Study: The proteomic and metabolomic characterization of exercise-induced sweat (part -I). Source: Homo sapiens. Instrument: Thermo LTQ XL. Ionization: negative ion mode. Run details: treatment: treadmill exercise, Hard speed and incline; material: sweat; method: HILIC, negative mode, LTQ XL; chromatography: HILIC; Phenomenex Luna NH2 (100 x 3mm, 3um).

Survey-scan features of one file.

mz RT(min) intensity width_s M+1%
128.960 0.09 3.1e4 9 -
186.815 0.24 2.6e4 2 -
128.960 0.24 3.4e4 8 -
257.070 0.25 3.4e4 9 -
257.070 0.31 4.2e4 15 -
128.960 0.48 3.5e4 7 -
309.174 0.55 1.3e5 2 -
279.165 0.55 4.3e4 2 -
293.180 0.55 3.1e4 1 -
279.162 0.56 5.0e4 2 -
265.148 0.56 7.4e5 2 14
187.042 0.57 1.7e6 3 9
186.046 0.57 4.4e5 3 -
138.020 0.59 2.9e4 1 -
325.184 0.60 1.4e5 2 -
339.201 0.60 5.1e4 1 -
311.169 0.61 3.3e5 2 15
297.153 0.61 3.1e5 1 17
391.235 0.62 5.3e4 1 -
184.073 0.63 7.3e4 1 -
112.986 0.64 8.0e5 2 -
187.098 0.65 1.2e5 1 -
129.020 0.66 2.9e4 3 -
186.813 0.66 3.0e4 2 -
110.976 0.67 3.3e4 2 -
115.004 0.67 6.0e4 3 -
241.900 0.67 5.0e4 1 -
146.966 0.67 2.5e5 3 -
124.984 0.68 8.4e4 3 -
107.994 0.69 7.1e4 2 -
186.797 0.71 2.9e4 2 -
100.961 0.71 2.2e4 3 -
128.960 0.73 2.8e4 3 -
173.009 0.76 2.8e4 4 -
145.051 0.78 3.9e4 2 -
270.946 0.78 8.1e4 6 -
137.036 0.79 9.2e5 3 6
216.962 0.79 7.6e4 2 -
272.945 0.79 7.5e4 6 -
218.961 0.79 7.1e4 1 -
219.014 0.79 4.2e4 1 -
257.070 0.82 2.5e4 1 -
238.941 0.83 2.5e4 1 -
126.923 0.85 4.6e5 2 -
186.809 0.85 3.7e4 1 -
137.025 0.85 5.1e5 2 -
124.925 0.85 3.9e5 2 -
103.004 0.85 8.2e4 4 -
112.017 0.86 6.1e4 2 -
113.025 0.86 9.8e5 3 6
131.036 0.86 3.8e5 2 -
157.015 0.87 1.5e6 3 6
173.009 0.87 2.7e4 3 -
117.056 0.88 4.5e5 3 -
100.961 0.88 6.7e4 9 -
226.996 0.88 2.9e4 2 -
129.056 0.88 3.7e5 4 -
106.042 0.89 2.8e5 5 -
135.030 0.90 5.3e4 5 -
193.054 0.90 4.5e4 5 -
257.070 0.90 7.8e4 5 -
199.038 0.90 5.3e4 2 -
115.041 0.90 5.6e5 3 -
171.067 0.92 6.6e4 2 -
209.068 0.92 6.0e4 3 -
247.041 0.93 4.4e4 4 -
117.020 0.93 5.8e6 2 4
135.030 1.00 3.4e4 1 -
103.041 1.01 1.5e5 3 -
209.067 1.01 3.7e4 5 -
186.811 1.02 2.9e4 1 -
202.109 1.05 4.9e4 5 -
135.031 1.07 3.4e4 3 -
117.020 1.09 7.9e4 2 -
186.824 1.13 3.0e4 1 -
137.036 1.13 4.7e6 3 7
183.042 1.13 4.6e5 3 -
133.015 1.13 6.3e4 2 -
187.042 1.14 1.6e6 3 7
186.046 1.14 4.1e5 2 -
173.013 1.14 3.4e5 3 -
188.093 1.14 1.2e5 2 -
175.010 1.15 1.2e5 2 -
247.041 1.15 9.1e4 2 -
221.013 1.15 8.2e4 2 -
227.067 1.16 1.5e5 2 -
197.808 1.19 2.6e5 3 -
195.811 1.19 2.2e5 3 -
199.806 1.20 9.6e4 3 -
135.030 1.20 1.2e7 4 5
179.057 1.20 6.0e6 2 6
187.042 1.21 1.8e6 1 7
186.046 1.21 4.5e5 1 -
126.005 1.22 1.1e5 8 -
125.002 1.23 4.4e6 6 -
126.999 1.23 1.4e6 6 -
133.015 1.26 9.8e4 7 -
125.946 1.27 5.4e4 1 -
186.801 1.28 5.5e4 2 -
126.980 1.31 1.1e5 1 -
173.013 1.32 6.3e4 4 -
106.923 1.36 4.1e4 2 -
105.020 1.36 2.6e4 2 -
186.821 1.36 3.8e4 2 -
215.033 1.37 1.6e5 3 -
108.920 1.39 5.4e4 5 -
354.985 1.42 4.0e4 4 -
248.978 1.43 3.2e4 2 -
142.973 1.44 3.6e5 8 -
195.976 1.44 7.3e4 8 -
193.980 1.44 6.1e4 7 -
125.947 1.44 1.4e5 7 -
108.920 1.44 5.0e4 5 -
140.976 1.45 3.9e5 8 -
123.950 1.45 1.1e5 7 -
127.944 1.45 3.7e4 6 -
117.020 1.46 1.0e5 11 -
144.970 1.46 1.2e5 8 -
132.031 1.46 8.8e4 5 -
106.923 1.46 5.5e4 5 -
407.988 1.46 4.8e4 4 -
107.994 1.46 3.9e4 4 -
126.005 1.46 3.0e4 2 -
197.973 1.47 3.4e4 3 -
356.980 1.48 4.0e4 2 -
301.982 1.48 5.5e4 7 -
164.012 1.49 1.8e5 3 -
166.010 1.49 4.9e4 4 -
133.015 1.51 9.5e5 4 5
115.004 1.51 6.0e4 4 -
160.062 1.53 7.4e4 2 -
247.041 1.53 5.2e4 3 -
128.036 1.54 7.9e5 6 5
135.030 1.54 4.3e5 16 -
186.789 1.54 3.3e4 2 -
186.046 1.55 4.1e4 5 -
102.019 1.55 3.2e4 2 -
102.957 1.56 3.9e4 4 -
187.042 1.57 1.5e5 8 -
129.039 1.60 2.8e4 2 -
265.077 1.60 3.8e4 2 -
227.104 1.61 2.3e5 4 -
263.081 1.61 1.2e5 4 -
186.803 1.62 4.0e4 1 -
186.046 1.67 3.4e4 1 -
106.041 1.70 2.7e5 4 -
247.041 1.71 3.4e4 5 -
100.961 1.71 4.2e4 11 -
175.025 1.76 4.7e5 4 9
157.015 1.77 4.2e4 4 -
190.072 1.81 3.2e4 3 -
186.790 1.83 3.6e4 2 -
146.046 1.90 8.0e4 4 -
100.961 1.91 4.7e4 8 -
187.042 1.92 3.0e4 5 -
145.015 1.97 1.6e5 3 -
247.040 1.98 3.4e4 4 -
186.807 2.01 3.1e4 2 -
105.020 2.03 4.0e4 3 -
128.961 2.05 2.2e4 3 -
117.020 2.06 1.9e4 2 -
133.015 2.15 3.4e4 7 -
129.057 2.15 2.0e4 2 -
128.960 2.15 2.9e4 3 -
124.008 2.19 1.5e5 6 -
176.057 2.20 6.4e4 3 -
128.960 2.26 2.6e4 3 -
247.042 2.27 3.0e4 2 -
128.036 2.28 3.6e4 3 -
247.043 2.33 2.5e4 2 -
133.014 2.33 2.3e4 3 -
257.071 2.33 2.8e4 1 -
146.046 2.35 1.1e5 3 -
128.036 2.36 3.3e4 2 -
186.819 2.40 2.2e4 1 -
128.036 2.41 2.5e4 1 -
128.036 2.47 3.9e4 2 -
129.056 2.50 2.2e4 2 -
167.021 2.52 9.1e4 5 -
128.036 2.54 2.8e4 4 -
186.793 2.56 3.1e4 1 -
128.960 2.60 2.8e4 4 -
133.015 2.67 2.9e4 7 -
193.054 2.69 5.0e4 6 -
257.070 2.72 8.1e4 7 -
249.038 2.73 6.5e4 8 -
247.042 2.75 1.1e5 9 -
137.036 2.77 3.9e4 10 -
186.802 2.79 3.0e4 3 -
196.023 2.83 5.9e4 10 -
100.961 2.83 5.5e4 17 -
340.107 2.83 4.5e4 5 -
137.036 2.83 3.2e4 3 -
133.015 2.85 4.2e4 9 -
134.050 2.86 6.9e4 6 -
257.079 2.87 4.8e5 5 11
279.061 2.87 7.0e4 7 -
175.045 2.87 3.8e4 3 -
128.036 2.89 1.5e7 6 5
174.041 2.89 4.9e5 6 -
